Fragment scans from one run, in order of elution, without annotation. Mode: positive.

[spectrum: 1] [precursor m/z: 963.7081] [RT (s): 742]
peak_mz | RelativeIntensity [%]
134.098 | 3.8
163.111 | 3.4
279.233 | 5.8
280.224 | 3.6
319.223 | 25.4
320.227 | 6.9
413.330 | 4.4
414.332 | 5.2
435.310 | 16.6
436.312 | 5.4
551.393 | 21.6
552.393 | 10.5
731.543 | 18.4
732.537 | 10.5
791.498 | 3.8
825.641 | 5.2
826.655 | 5.4
845.612 | 4.6
847.627 | 13.3
848.534 | 4.4
848.628 | 20.6
849.629 | 11.9
900.520 | 4.2
959.607 | 5.7
959.688 | 10.5
960.682 | 8.3
961.697 | 10.6
963.710 | 100.0

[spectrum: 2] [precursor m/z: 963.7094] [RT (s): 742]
peak_mz | RelativeIntensity [%]
109.103 | 3.4
279.234 | 4.6
319.224 | 14.4
320.227 | 4.3
413.325 | 5.2
413.385 | 3.6
414.326 | 3.6
435.311 | 6.2
436.309 | 3.4
551.391 | 21.0
552.393 | 6.9
553.393 | 3.6
593.513 | 2.7
615.453 | 2.7
731.542 | 18.4
732.545 | 4.5
845.609 | 4.5
847.629 | 15.9
848.637 | 6.3
849.635 | 4.2
942.750 | 3.1
959.638 | 4.2
959.691 | 3.1
960.618 | 4.0
960.693 | 3.7
961.641 | 5.2
961.694 | 16.0
963.710 | 100.0

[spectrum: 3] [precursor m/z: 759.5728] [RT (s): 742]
peak_mz | RelativeIntensity [%]
109.075 | 4.3
175.141 | 3.5
217.085 | 4.3
223.063 | 4.6
236.146 | 4.4
254.090 | 4.2
295.195 | 5.2
299.057 | 6.5
319.254 | 4.5
344.973 | 6.0
380.205 | 6.1
475.004 | 3.0
535.329 | 4.2
536.332 | 4.4
606.475 | 5.2
647.451 | 21.9
648.445 | 8.3
649.455 | 4.3
690.108 | 4.4
728.134 | 3.3
745.009 | 3.6
755.612 | 6.4
756.546 | 5.4
756.630 | 3.2
757.375 | 6.2
757.534 | 7.6
757.649 | 3.8
759.574 | 100.0

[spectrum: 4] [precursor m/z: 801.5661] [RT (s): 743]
peak_mz | RelativeIntensity [%]
124.086 | 8.2
146.123 | 5.7
227.207 | 6.7
245.084 | 5.1
263.177 | 8.4
305.110 | 6.3
311.113 | 5.4
319.104 | 7.8
389.157 | 6.3
407.163 | 5.4
424.269 | 5.5
434.200 | 8.1
480.293 | 8.1
522.401 | 8.1
535.261 | 6.1
549.346 | 5.7
573.346 | 6.3
639.494 | 5.8
693.396 | 5.3
745.473 | 7.3
783.548 | 5.8
797.628 | 8.8
798.526 | 8.6
798.677 | 7.3
799.164 | 6.3
799.480 | 7.4
799.552 | 11.9
801.573 | 100.0

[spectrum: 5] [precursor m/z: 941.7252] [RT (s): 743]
peak_mz | RelativeIntensity [%]
95.084 | 9.9
99.082 | 6.2
109.102 | 9.7
123.080 | 6.3
137.135 | 12.1
147.116 | 9.4
161.133 | 8.3
163.146 | 8.0
195.138 | 6.8
224.175 | 8.6
243.208 | 7.1
261.219 | 16.2
279.232 | 33.6
280.236 | 17.9
325.208 | 6.6
395.316 | 12.2
413.327 | 100.0
414.334 | 25.0
415.334 | 9.3
593.475 | 7.3
775.423 | 6.5
805.596 | 7.6
807.639 | 6.5
808.628 | 9.4
825.646 | 51.7
826.648 | 32.5
827.651 | 8.9
941.717 | 11.3

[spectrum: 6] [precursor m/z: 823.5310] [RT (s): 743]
peak_mz | RelativeIntensity [%]
107.086 | 9.6
121.072 | 7.9
128.113 | 8.2
146.120 | 7.1
175.125 | 7.6
185.127 | 5.3
243.086 | 5.1
258.030 | 7.9
374.212 | 8.2
476.261 | 8.8
521.309 | 28.8
522.310 | 11.0
523.324 | 6.0
543.301 | 10.3
544.287 | 8.9
584.482 | 6.5
649.401 | 5.8
656.419 | 5.2
657.371 | 8.1
760.528 | 5.5
805.647 | 7.4
819.510 | 14.9
819.593 | 7.3
820.515 | 6.6
820.565 | 13.9
820.725 | 5.3
821.591 | 16.4
823.530 | 100.0

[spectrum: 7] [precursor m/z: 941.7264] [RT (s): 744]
peak_mz | RelativeIntensity [%]
95.086 | 7.9
109.101 | 13.9
123.117 | 12.7
133.101 | 12.2
137.132 | 8.5
146.117 | 15.5
147.113 | 9.2
151.148 | 7.7
165.124 | 11.6
191.136 | 7.2
205.161 | 7.1
209.155 | 8.3
243.210 | 16.2
261.222 | 11.9
277.214 | 9.2
279.231 | 65.0
280.235 | 20.0
395.316 | 21.7
396.322 | 8.0
413.326 | 100.0
414.330 | 42.4
593.481 | 10.6
709.558 | 14.3
807.627 | 16.2
825.645 | 54.8
826.647 | 31.3
827.658 | 12.8
941.720 | 16.9

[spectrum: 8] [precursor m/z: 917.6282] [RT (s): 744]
peak_mz | RelativeIntensity [%]
191.131 | 7.0
269.077 | 8.5
311.119 | 8.9
333.094 | 9.1
351.102 | 19.5
361.160 | 7.4
389.155 | 6.9
395.316 | 9.4
407.174 | 7.3
553.279 | 7.4
579.260 | 16.6
639.288 | 13.2
742.452 | 9.7
747.487 | 7.0
795.568 | 8.3
805.606 | 8.3
806.528 | 11.1
854.565 | 14.1
857.613 | 20.6
858.608 | 12.9
859.556 | 11.0
885.557 | 6.9
886.544 | 12.5
913.648 | 8.3
914.596 | 20.1
914.663 | 27.6
915.628 | 26.1
917.626 | 100.0

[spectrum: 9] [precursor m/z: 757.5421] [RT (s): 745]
peak_mz | RelativeIntensity [%]
116.072 | 4.7
201.132 | 4.7
223.066 | 6.3
227.209 | 4.1
228.208 | 6.9
247.170 | 4.7
252.233 | 4.9
253.069 | 6.7
257.114 | 3.3
271.095 | 5.0
272.163 | 5.1
371.108 | 3.1
374.297 | 5.1
406.337 | 4.3
474.374 | 3.5
516.390 | 6.5
535.323 | 9.3
536.338 | 7.9
647.447 | 17.1
648.452 | 13.6
737.598 | 4.9
753.581 | 4.7
754.623 | 10.4
755.593 | 9.1
757.542 | 100.0

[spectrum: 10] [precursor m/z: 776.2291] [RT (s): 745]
peak_mz | RelativeIntensity [%]
149.047 | 13.3
207.031 | 13.1
223.065 | 30.5
225.047 | 18.3
266.999 | 18.7
281.052 | 41.2
282.050 | 13.1
285.010 | 39.6
287.013 | 13.9
297.083 | 31.7
299.063 | 60.7
300.060 | 46.6
355.071 | 67.0
356.075 | 14.3
357.065 | 18.7
359.029 | 45.1
360.029 | 13.6
371.100 | 100.0
372.103 | 31.7
373.100 | 43.0
429.089 | 22.7
431.087 | 16.3
445.122 | 52.3
446.120 | 19.9
503.111 | 26.5
505.099 | 16.0
519.137 | 15.2
774.528 | 13.5

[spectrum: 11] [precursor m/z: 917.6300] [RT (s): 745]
peak_mz | RelativeIntensity [%]
261.109 | 8.3
289.102 | 8.2
305.097 | 15.5
315.084 | 7.8
330.730 | 8.4
351.107 | 12.0
469.329 | 9.1
503.242 | 8.3
552.274 | 8.9
579.253 | 9.7
581.277 | 12.0
591.264 | 7.7
608.256 | 8.4
639.280 | 19.7
651.327 | 8.4
745.479 | 7.6
749.522 | 7.5
805.518 | 11.3
806.622 | 8.2
857.614 | 12.9
858.619 | 10.0
860.622 | 8.3
914.592 | 21.1
914.662 | 18.7
915.192 | 7.6
915.602 | 16.7
915.685 | 11.2
917.632 | 100.0

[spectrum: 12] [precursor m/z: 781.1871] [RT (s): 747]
peak_mz | RelativeIntensity [%]
149.045 | 2.8
223.065 | 4.9
267.000 | 3.2
281.050 | 3.6
285.012 | 3.4
286.010 | 2.9
287.009 | 2.5
297.087 | 3.2
299.064 | 4.5
301.060 | 3.0
355.071 | 7.1
356.072 | 5.9
357.069 | 5.4
359.030 | 3.1
371.104 | 9.2
372.104 | 5.6
373.099 | 7.1
390.115 | 2.2
431.092 | 2.3
433.083 | 2.2
445.124 | 3.0
446.122 | 3.4
447.115 | 8.0
448.123 | 2.1
504.105 | 2.4
777.231 | 2.7
778.237 | 3.1
781.190 | 100.0

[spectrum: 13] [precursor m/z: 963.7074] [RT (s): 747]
peak_mz | RelativeIntensity [%]
197.139 | 4.8
277.216 | 5.2
278.218 | 5.4
317.208 | 14.0
318.214 | 8.8
319.223 | 33.2
320.225 | 5.2
411.310 | 7.7
413.330 | 7.1
433.296 | 9.4
434.301 | 9.1
435.307 | 14.8
549.375 | 13.2
551.389 | 17.2
552.394 | 10.7
727.504 | 4.9
729.524 | 12.3
730.538 | 18.5
731.545 | 10.6
844.582 | 5.8
845.605 | 20.2
846.615 | 16.4
847.625 | 16.7
848.635 | 5.5
959.680 | 37.8
960.686 | 21.6
961.695 | 100.0
963.712 | 70.1

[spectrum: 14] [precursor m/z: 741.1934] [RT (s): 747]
peak_mz | RelativeIntensity [%]
147.066 | 16.3
149.045 | 36.0
167.056 | 14.1
207.035 | 15.0
221.084 | 26.9
225.044 | 15.7
239.098 | 20.7
281.053 | 59.7
282.054 | 25.3
283.047 | 19.2
299.063 | 100.0
300.064 | 23.7
301.059 | 26.3
326.966 | 15.2
341.019 | 27.9
344.980 | 26.4
355.070 | 28.1
356.073 | 15.4
357.069 | 15.7
359.030 | 32.3
360.031 | 14.1
415.039 | 19.3
429.090 | 54.1
430.090 | 18.2
431.090 | 17.5
503.109 | 62.3
504.108 | 54.2
505.106 | 32.5

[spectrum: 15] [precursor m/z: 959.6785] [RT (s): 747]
peak_mz | RelativeIntensity [%]
187.147 | 8.8
277.216 | 16.3
317.211 | 37.6
319.225 | 16.9
411.310 | 8.4
412.319 | 9.1
413.323 | 25.3
433.292 | 33.2
435.304 | 10.1
436.318 | 15.6
549.376 | 63.3
550.380 | 9.7
551.395 | 23.9
727.509 | 21.4
728.521 | 19.5
729.525 | 18.2
731.552 | 14.4
843.590 | 18.9
843.769 | 9.3
844.596 | 14.2
845.612 | 16.4
846.625 | 9.1
847.626 | 15.0
848.642 | 11.2
943.724 | 9.8
956.771 | 10.7
957.725 | 10.3
959.683 | 100.0

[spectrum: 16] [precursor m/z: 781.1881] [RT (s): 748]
peak_mz | RelativeIntensity [%]
149.044 | 2.1
223.064 | 3.8
267.002 | 2.6
268.000 | 2.1
281.051 | 3.5
283.048 | 2.2
285.009 | 2.6
286.009 | 1.9
287.008 | 3.6
299.064 | 4.0
300.062 | 2.7
301.062 | 2.4
341.015 | 2.3
343.016 | 2.1
355.069 | 6.5
356.072 | 5.8
357.069 | 5.4
358.070 | 1.9
359.030 | 3.8
360.029 | 3.8
361.028 | 2.7
371.102 | 5.2
372.104 | 5.1
373.099 | 5.8
445.117 | 2.0
446.122 | 3.2
447.118 | 2.4
781.190 | 100.0

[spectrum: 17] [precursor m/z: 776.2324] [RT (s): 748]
peak_mz | RelativeIntensity [%]
149.045 | 9.2
223.064 | 37.6
225.043 | 17.3
267.000 | 21.9
281.052 | 27.6
285.009 | 26.1
286.010 | 13.5
297.083 | 20.2
299.063 | 45.2
300.062 | 11.3
341.018 | 20.1
355.071 | 80.3
356.070 | 25.5
357.069 | 14.8
359.028 | 25.4
360.029 | 12.3
371.102 | 100.0
372.102 | 33.8
373.099 | 20.2
429.091 | 17.4
445.121 | 45.1
446.122 | 22.6
447.117 | 13.0
503.108 | 19.9
504.109 | 11.0
505.105 | 8.6
519.139 | 10.1
776.229 | 11.4

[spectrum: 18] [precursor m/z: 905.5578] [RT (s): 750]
peak_mz | RelativeIntensity [%]
285.113 | 13.6
303.119 | 11.0
307.118 | 9.8
309.138 | 15.0
321.131 | 16.5
349.129 | 34.2
360.184 | 12.3
367.137 | 13.2
390.177 | 11.7
406.188 | 24.7
421.260 | 15.5
466.233 | 9.4
565.255 | 10.2
607.257 | 9.4
608.264 | 10.6
609.246 | 10.8
625.258 | 11.7
662.504 | 9.4
842.563 | 14.6
843.583 | 13.6
845.520 | 16.6
847.554 | 9.8
901.570 | 13.6
901.615 | 15.3
902.587 | 84.7
903.122 | 10.4
903.592 | 55.5
905.558 | 100.0

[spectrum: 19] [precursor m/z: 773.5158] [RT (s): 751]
peak_mz | RelativeIntensity [%]
167.053 | 12.9
221.087 | 11.6
223.063 | 23.4
268.000 | 11.6
281.052 | 41.7
285.010 | 28.3
286.009 | 11.0
297.082 | 16.5
299.062 | 31.2
341.019 | 12.2
355.069 | 55.0
356.074 | 16.3
359.028 | 22.3
360.029 | 16.9
371.100 | 97.9
372.101 | 30.8
373.094 | 15.7
389.117 | 10.8
429.085 | 26.3
430.092 | 10.1
445.119 | 43.5
446.122 | 13.8
503.109 | 24.3
504.102 | 12.0
505.108 | 10.3
519.138 | 13.7
519.288 | 13.6
773.518 | 100.0

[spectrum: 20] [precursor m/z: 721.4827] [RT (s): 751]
peak_mz | RelativeIntensity [%]
193.084 | 11.9
221.083 | 12.5
237.072 | 7.8
249.075 | 22.9
252.144 | 12.4
265.070 | 10.3
267.166 | 8.6
268.085 | 7.2
282.278 | 7.1
309.122 | 8.2
318.720 | 8.6
335.231 | 7.4
463.299 | 7.9
469.337 | 8.2
472.360 | 11.2
473.365 | 10.4
488.396 | 15.8
494.297 | 8.9
549.345 | 14.7
607.345 | 8.6
609.353 | 14.4
661.467 | 9.0
662.481 | 10.0
664.422 | 9.4
700.411 | 8.9
719.475 | 29.9
719.620 | 10.4
721.483 | 100.0

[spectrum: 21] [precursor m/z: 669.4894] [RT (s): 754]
peak_mz | RelativeIntensity [%]
212.169 | 4.4
309.283 | 4.7
311.298 | 3.8
324.143 | 3.8
384.377 | 3.2
446.387 | 3.1
469.320 | 3.1
665.582 | 3.1
666.482 | 3.8
666.637 | 3.2
667.484 | 5.6
669.490 | 100.0

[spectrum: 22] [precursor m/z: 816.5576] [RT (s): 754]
peak_mz | RelativeIntensity [%]
155.070 | 10.3
241.085 | 10.3
249.109 | 9.5
259.098 | 40.3
277.110 | 20.9
283.110 | 9.2
287.088 | 15.2
305.102 | 38.6
306.140 | 12.1
323.111 | 27.0
324.114 | 10.5
338.161 | 9.9
362.162 | 10.3
365.119 | 10.3
379.175 | 9.7
539.278 | 10.7
588.368 | 9.6
703.438 | 9.7
704.435 | 15.3
707.396 | 10.7
708.393 | 10.7
737.515 | 11.3
756.540 | 15.3
757.532 | 10.3
759.504 | 43.0
813.553 | 40.3
814.553 | 39.1
816.561 | 100.0

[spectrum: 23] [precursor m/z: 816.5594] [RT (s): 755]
peak_mz | RelativeIntensity [%]
117.094 | 11.8
175.131 | 13.8
183.084 | 12.1
231.107 | 16.6
232.101 | 13.6
235.095 | 14.4
241.084 | 12.0
243.100 | 12.9
259.095 | 38.5
263.094 | 12.3
277.108 | 21.3
287.088 | 37.1
305.104 | 76.9
316.151 | 12.6
323.110 | 77.1
360.154 | 14.9
362.157 | 13.3
379.173 | 27.0
699.484 | 14.6
700.483 | 14.3
701.469 | 20.3
704.435 | 12.0
756.532 | 18.6
759.503 | 49.2
760.510 | 23.8
813.558 | 39.9
814.553 | 27.0
816.558 | 100.0

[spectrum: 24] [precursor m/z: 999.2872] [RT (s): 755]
peak_mz | RelativeIntensity [%]
221.082 | 11.9
225.048 | 13.4
266.999 | 14.1
281.053 | 13.1
285.009 | 21.3
299.062 | 32.7
300.067 | 11.8
341.018 | 25.5
343.011 | 13.8
355.070 | 100.0
356.069 | 35.0
357.068 | 23.1
359.026 | 31.3
360.028 | 12.0
371.103 | 52.2
372.100 | 16.1
373.094 | 12.4
426.195 | 9.1
429.089 | 9.3
430.090 | 12.3
445.117 | 23.4
446.125 | 12.5
503.110 | 9.2
519.138 | 9.2
520.137 | 11.6
995.740 | 12.4
997.704 | 11.1
999.292 | 15.7

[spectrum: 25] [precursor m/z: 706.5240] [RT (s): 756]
peak_mz | RelativeIntensity [%]
144.100 | 20.8
173.130 | 14.3
236.149 | 82.9
237.151 | 18.2
261.174 | 13.6
265.258 | 19.9
280.153 | 20.8
307.137 | 18.5
352.135 | 21.7
370.147 | 18.0
377.316 | 21.3
436.268 | 14.6
439.293 | 14.3
454.353 | 16.2
472.366 | 91.9
473.381 | 16.2
474.381 | 100.0
475.379 | 32.1
482.279 | 36.7
483.278 | 15.7
500.392 | 14.8
551.454 | 15.5
594.397 | 31.2
596.399 | 15.5
702.514 | 33.7
703.515 | 35.8
704.586 | 14.3
706.525 | 95.2

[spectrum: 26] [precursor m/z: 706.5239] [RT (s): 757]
peak_mz | RelativeIntensity [%]
144.099 | 20.1
163.109 | 14.3
236.149 | 99.8
253.168 | 14.3
280.155 | 18.9
306.127 | 23.2
324.143 | 19.8
326.159 | 16.7
378.310 | 15.0
428.350 | 14.3
431.265 | 15.0
438.277 | 15.3
439.287 | 18.4
454.353 | 27.9
456.365 | 19.6
472.363 | 79.6
473.357 | 16.9
474.378 | 100.0
475.380 | 22.0
482.273 | 56.6
483.276 | 16.0
548.386 | 14.5
591.386 | 20.8
594.397 | 26.4
702.504 | 25.7
703.508 | 16.2
704.584 | 14.8
706.523 | 98.5

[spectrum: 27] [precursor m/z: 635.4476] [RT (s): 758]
peak_mz | RelativeIntensity [%]
214.140 | 4.0
264.266 | 4.2
280.276 | 2.6
334.336 | 2.6
357.162 | 3.7
391.176 | 5.1
411.199 | 3.5
412.200 | 3.4
447.235 | 4.4
449.247 | 4.1
465.235 | 3.4
467.271 | 2.5
477.309 | 3.1
521.301 | 2.5
521.379 | 3.0
522.319 | 3.5
523.326 | 14.6
524.323 | 2.8
550.250 | 2.7
573.312 | 3.7
579.383 | 5.3
597.408 | 4.2
618.623 | 3.8
631.569 | 2.6
633.131 | 3.7
633.428 | 57.4
633.833 | 4.4
635.450 | 100.0

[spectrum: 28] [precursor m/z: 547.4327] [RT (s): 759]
peak_mz | RelativeIntensity [%]
109.101 | 21.6
282.191 | 14.2
291.189 | 9.4
527.375 | 19.0
532.503 | 12.7
544.379 | 8.7
545.318 | 9.0
545.370 | 26.4
545.413 | 24.2
547.434 | 100.0

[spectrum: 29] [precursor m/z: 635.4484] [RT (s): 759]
peak_mz | RelativeIntensity [%]
204.835 | 4.8
252.271 | 3.2
409.187 | 6.7
411.204 | 9.9
521.305 | 12.8
522.305 | 9.0
523.322 | 11.8
524.323 | 5.0
525.323 | 7.5
616.487 | 3.2
633.138 | 3.7
633.435 | 45.5
635.450 | 100.0

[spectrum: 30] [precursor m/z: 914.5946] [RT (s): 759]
peak_mz | RelativeIntensity [%]
265.118 | 5.9
313.269 | 5.6
333.095 | 6.5
336.162 | 6.3
351.107 | 16.2
371.734 | 5.2
382.162 | 6.6
382.193 | 5.4
388.257 | 5.4
391.283 | 5.9
400.173 | 6.8
403.207 | 6.2
418.192 | 17.1
428.264 | 5.4
522.262 | 5.9
579.258 | 13.0
607.251 | 7.9
639.284 | 13.9
640.282 | 8.8
854.580 | 12.9
855.588 | 8.7
856.590 | 6.8
857.592 | 9.2
858.606 | 6.8
885.558 | 6.5
912.650 | 11.4
912.692 | 15.3
914.593 | 100.0

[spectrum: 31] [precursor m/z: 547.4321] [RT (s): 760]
peak_mz | RelativeIntensity [%]
200.109 | 8.2
291.201 | 19.7
298.344 | 12.7
322.231 | 10.3
544.393 | 10.8
544.478 | 9.8
545.368 | 24.0
547.428 | 100.0

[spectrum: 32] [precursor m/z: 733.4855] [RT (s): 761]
peak_mz | RelativeIntensity [%]
178.091 | 2.3
205.088 | 2.3
207.101 | 6.1
208.108 | 2.7
217.085 | 4.1
233.081 | 3.9
235.095 | 7.6
243.073 | 3.5
251.091 | 3.9
261.074 | 4.2
279.085 | 20.0
280.093 | 3.5
297.097 | 6.9
353.161 | 2.3
380.313 | 2.3
449.212 | 2.7
506.282 | 2.8
561.341 | 6.8
562.340 | 5.4
617.397 | 2.4
621.359 | 6.4
622.367 | 2.9
673.464 | 13.0
674.472 | 4.7
675.472 | 4.3
730.517 | 6.5
731.523 | 5.4
733.487 | 100.0

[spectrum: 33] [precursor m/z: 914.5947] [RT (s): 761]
peak_mz | RelativeIntensity [%]
249.115 | 5.6
332.183 | 5.4
333.172 | 5.8
336.155 | 6.8
351.106 | 14.6
354.172 | 7.0
360.182 | 6.0
372.179 | 5.5
378.188 | 7.7
400.175 | 7.2
401.174 | 5.1
418.188 | 11.9
446.254 | 5.2
474.242 | 6.2
579.262 | 12.6
580.260 | 13.3
607.253 | 5.9
639.276 | 9.5
684.455 | 5.2
794.580 | 6.3
854.581 | 10.6
855.585 | 8.7
856.586 | 5.7
857.597 | 6.6
858.587 | 5.3
885.548 | 5.4
911.576 | 8.9
914.593 | 100.0

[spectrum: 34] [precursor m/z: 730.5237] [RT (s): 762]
peak_mz | RelativeIntensity [%]
189.096 | 14.5
205.086 | 20.5
207.102 | 42.6
208.105 | 20.2
233.079 | 43.8
235.096 | 38.2
251.089 | 20.8
261.073 | 31.7
261.115 | 17.7
279.085 | 100.0
280.093 | 26.5
297.095 | 65.0
298.097 | 16.6
353.156 | 33.5
491.382 | 14.6
509.239 | 19.7
539.356 | 18.2
561.339 | 61.3
617.409 | 30.1
618.400 | 27.5
621.358 | 16.3
673.463 | 84.1
674.471 | 28.1
726.600 | 24.2
727.507 | 15.0
728.505 | 24.4
728.608 | 16.9
730.526 | 90.4

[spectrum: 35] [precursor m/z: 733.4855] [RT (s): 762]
peak_mz | RelativeIntensity [%]
187.074 | 4.3
195.100 | 3.2
207.099 | 7.2
215.068 | 3.7
233.078 | 4.7
235.097 | 6.0
251.089 | 6.1
257.098 | 4.2
261.076 | 8.4
279.086 | 29.3
280.086 | 5.7
281.096 | 4.2
289.145 | 3.7
297.097 | 7.2
380.315 | 3.8
449.214 | 5.8
500.389 | 3.4
561.337 | 10.3
562.347 | 7.7
617.408 | 3.8
618.398 | 6.7
621.354 | 7.1
673.461 | 14.7
674.468 | 10.1
675.466 | 3.2
730.514 | 9.2
731.521 | 10.7
733.485 | 100.0

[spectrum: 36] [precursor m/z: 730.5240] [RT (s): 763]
peak_mz | RelativeIntensity [%]
187.072 | 16.1
199.126 | 11.3
207.103 | 31.6
215.070 | 17.4
233.080 | 14.1
235.095 | 29.0
237.075 | 19.6
251.090 | 15.5
251.129 | 15.1
261.076 | 12.2
279.086 | 77.5
297.098 | 24.8
353.161 | 18.8
409.230 | 12.0
540.371 | 11.7
561.338 | 26.4
562.344 | 19.2
617.403 | 14.6
618.394 | 11.8
621.355 | 32.1
673.461 | 55.2
674.462 | 22.6
675.483 | 12.1
726.618 | 11.2
727.572 | 13.2
728.499 | 16.7
728.633 | 14.3
730.522 | 100.0

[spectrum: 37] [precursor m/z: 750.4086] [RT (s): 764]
peak_mz | RelativeIntensity [%]
217.103 | 4.2
228.087 | 4.0
695.350 | 5.5
709.380 | 100.0
710.385 | 59.3
711.380 | 54.6
712.386 | 23.9
747.502 | 6.0
747.524 | 4.8
748.535 | 18.6

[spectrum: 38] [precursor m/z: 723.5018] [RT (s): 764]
peak_mz | RelativeIntensity [%]
211.067 | 6.7
236.151 | 6.8
254.156 | 5.9
261.080 | 7.8
279.090 | 7.3
285.239 | 4.6
311.255 | 7.1
340.216 | 4.6
365.670 | 6.0
380.317 | 13.8
441.262 | 6.0
456.367 | 6.4
469.275 | 11.8
470.349 | 4.9
472.364 | 7.3
474.372 | 10.6
488.393 | 15.5
489.402 | 5.4
495.296 | 12.1
554.392 | 6.9
679.482 | 5.2
720.449 | 5.7
720.493 | 7.1
721.393 | 6.8
721.499 | 13.7
721.577 | 9.9
721.641 | 12.0
723.502 | 100.0

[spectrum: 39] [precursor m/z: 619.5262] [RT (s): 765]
peak_mz | RelativeIntensity [%]
221.144 | 1.0
362.274 | 1.3
391.216 | 1.3
468.363 | 0.9
517.479 | 0.9
605.601 | 1.2
607.614 | 1.0
616.461 | 2.3
617.073 | 1.7
617.444 | 2.3
619.528 | 100.0

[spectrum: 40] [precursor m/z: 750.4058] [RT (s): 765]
peak_mz | RelativeIntensity [%]
495.292 | 8.5
693.348 | 5.3
709.379 | 100.0
710.382 | 41.7
711.379 | 51.4
712.379 | 23.7
750.404 | 4.5

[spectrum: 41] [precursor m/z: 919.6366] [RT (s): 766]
peak_mz | RelativeIntensity [%]
228.173 | 10.1
277.103 | 9.3
287.092 | 8.8
296.162 | 10.1
309.105 | 7.9
314.177 | 13.4
321.131 | 8.9
351.106 | 14.4
360.178 | 11.1
378.184 | 19.6
396.190 | 8.0
564.235 | 11.4
565.248 | 11.9
579.259 | 21.2
580.251 | 10.9
607.248 | 8.6
639.275 | 21.0
640.281 | 8.2
642.271 | 10.7
857.604 | 10.3
858.590 | 10.3
860.580 | 8.7
885.550 | 11.1
915.614 | 27.6
916.612 | 100.0
917.205 | 8.8
917.614 | 86.8
919.645 | 36.2

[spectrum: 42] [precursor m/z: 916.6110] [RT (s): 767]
peak_mz | RelativeIntensity [%]
311.112 | 9.6
314.178 | 10.2
321.128 | 24.5
332.186 | 16.4
351.108 | 13.1
354.168 | 12.4
360.180 | 11.7
372.183 | 10.5
378.189 | 16.3
381.148 | 9.7
418.186 | 11.7
480.255 | 10.2
579.258 | 18.1
580.260 | 9.3
581.283 | 10.9
607.252 | 15.0
639.268 | 11.3
749.522 | 19.2
854.570 | 18.7
855.612 | 9.5
856.593 | 17.2
857.590 | 16.4
859.636 | 9.7
860.561 | 13.1
912.636 | 9.3
913.623 | 22.9
914.596 | 59.9
916.611 | 100.0

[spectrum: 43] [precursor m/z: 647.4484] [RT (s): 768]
peak_mz | RelativeIntensity [%]
123.117 | 2.3
149.064 | 4.1
190.124 | 3.0
193.051 | 4.3
211.061 | 4.5
217.117 | 2.4
229.069 | 2.6
264.261 | 2.3
291.114 | 2.9
335.218 | 1.4
347.182 | 2.2
364.179 | 1.9
378.258 | 2.0
405.198 | 2.7
423.199 | 4.1
424.198 | 3.1
475.298 | 1.4
480.264 | 1.9
535.321 | 9.1
536.327 | 4.7
537.348 | 2.7
588.441 | 2.3
591.387 | 1.6
645.481 | 2.9
645.569 | 1.4
647.447 | 100.0

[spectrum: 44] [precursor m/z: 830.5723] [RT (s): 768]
peak_mz | RelativeIntensity [%]
203.106 | 4.7
231.098 | 4.9
261.112 | 5.3
270.148 | 5.2
277.107 | 10.2
288.161 | 8.7
295.121 | 13.9
302.172 | 4.9
306.170 | 10.0
330.173 | 5.5
334.165 | 10.0
335.169 | 7.3
352.175 | 4.7
374.153 | 8.2
389.200 | 4.7
535.278 | 5.5
656.403 | 6.4
661.376 | 4.8
712.468 | 5.2
716.424 | 4.7
718.443 | 6.9
768.535 | 12.1
769.527 | 7.1
770.552 | 14.2
771.551 | 6.5
773.504 | 6.2
828.559 | 73.9
830.575 | 100.0

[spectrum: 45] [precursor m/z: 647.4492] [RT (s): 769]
peak_mz | RelativeIntensity [%]
147.116 | 1.6
167.072 | 1.4
211.059 | 1.3
213.081 | 1.2
235.050 | 1.7
279.159 | 1.6
304.154 | 1.2
335.214 | 1.1
347.176 | 3.0
349.124 | 1.4
350.148 | 1.2
378.229 | 1.4
403.243 | 1.3
405.184 | 1.8
423.198 | 7.9
424.204 | 2.4
425.218 | 1.7
461.254 | 2.0
462.283 | 1.4
479.257 | 1.9
535.324 | 20.1
536.329 | 9.5
537.336 | 6.1
591.388 | 2.6
592.385 | 1.1
645.480 | 2.7
645.571 | 1.2
647.449 | 100.0

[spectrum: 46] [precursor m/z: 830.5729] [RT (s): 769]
peak_mz | RelativeIntensity [%]
233.153 | 5.6
249.113 | 6.1
270.149 | 8.1
277.107 | 9.8
288.162 | 8.9
295.118 | 12.6
306.171 | 5.5
310.142 | 6.0
316.153 | 6.4
334.164 | 15.2
337.132 | 7.0
374.158 | 12.1
598.404 | 9.0
656.422 | 5.3
657.413 | 7.1
658.433 | 13.0
659.423 | 7.1
718.446 | 6.7
719.450 | 5.2
768.535 | 8.7
769.539 | 7.8
770.548 | 21.4
771.557 | 7.2
773.522 | 6.2
826.574 | 5.0
827.638 | 5.9
828.558 | 44.2
830.573 | 100.0

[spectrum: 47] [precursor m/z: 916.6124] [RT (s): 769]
peak_mz | RelativeIntensity [%]
273.181 | 11.3
287.087 | 13.7
296.168 | 13.3
311.111 | 11.8
314.175 | 11.8
321.132 | 11.5
332.190 | 11.8
342.176 | 20.1
343.170 | 17.5
351.109 | 15.3
360.183 | 20.9
378.187 | 19.9
521.252 | 12.1
553.271 | 11.1
565.238 | 11.5
579.256 | 14.7
580.259 | 14.5
607.246 | 18.9
640.291 | 12.3
796.572 | 10.1
804.491 | 12.6
856.567 | 22.4
857.599 | 19.6
885.531 | 10.6
886.603 | 10.3
912.642 | 16.4
914.598 | 27.0
916.609 | 100.0

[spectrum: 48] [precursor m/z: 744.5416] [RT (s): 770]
peak_mz | RelativeIntensity [%]
118.126 | 5.3
122.100 | 6.4
213.969 | 4.2
251.092 | 8.2
285.242 | 4.4
311.258 | 11.0
350.165 | 5.3
461.264 | 4.0
495.289 | 9.3
520.289 | 4.2
547.477 | 6.1
575.348 | 4.2
630.392 | 6.5
632.411 | 10.9
633.423 | 4.4
693.349 | 6.9
709.379 | 100.0
710.383 | 7.7
711.372 | 4.8
742.516 | 18.3
742.650 | 4.9
744.536 | 32.6

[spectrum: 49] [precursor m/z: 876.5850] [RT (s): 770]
peak_mz | RelativeIntensity [%]
533.254 | 5.4
534.258 | 9.0
592.266 | 4.5
593.273 | 20.9
594.278 | 27.0
595.281 | 11.0
872.577 | 100.0
873.580 | 75.0
874.580 | 18.3

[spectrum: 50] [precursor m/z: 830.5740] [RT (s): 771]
peak_mz | RelativeIntensity [%]
131.047 | 4.1
231.106 | 6.1
249.112 | 4.2
265.067 | 4.1
277.105 | 5.6
288.161 | 8.4
289.159 | 4.0
295.117 | 11.0
306.172 | 7.8
316.153 | 4.0
329.165 | 3.7
332.154 | 6.1
334.166 | 16.3
337.127 | 6.6
352.176 | 5.6
374.160 | 5.3
628.378 | 3.8
658.425 | 9.5
659.431 | 6.4
718.445 | 7.3
719.449 | 5.3
768.546 | 4.6
770.550 | 16.8
771.551 | 10.7
772.567 | 5.3
827.616 | 6.3
828.555 | 29.1
830.574 | 100.0

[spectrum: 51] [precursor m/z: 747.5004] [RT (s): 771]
peak_mz | RelativeIntensity [%]
709.381 | 100.0
710.384 | 35.3
711.380 | 26.7
747.503 | 11.4

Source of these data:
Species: Cyanobacteria
Mass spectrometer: maXis
Study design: A crude extract library of field-collected marine cyanobacteria from Panama and the Red Sea, profiled by LC-MS/MS for natural product discovery. Each run is a different field collection, with no designed comparison between groups.
Preparation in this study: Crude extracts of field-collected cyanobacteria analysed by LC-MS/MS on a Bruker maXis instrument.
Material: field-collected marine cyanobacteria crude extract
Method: maXis LC-MS/MS
Data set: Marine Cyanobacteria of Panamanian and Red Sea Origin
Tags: cyanobacteria
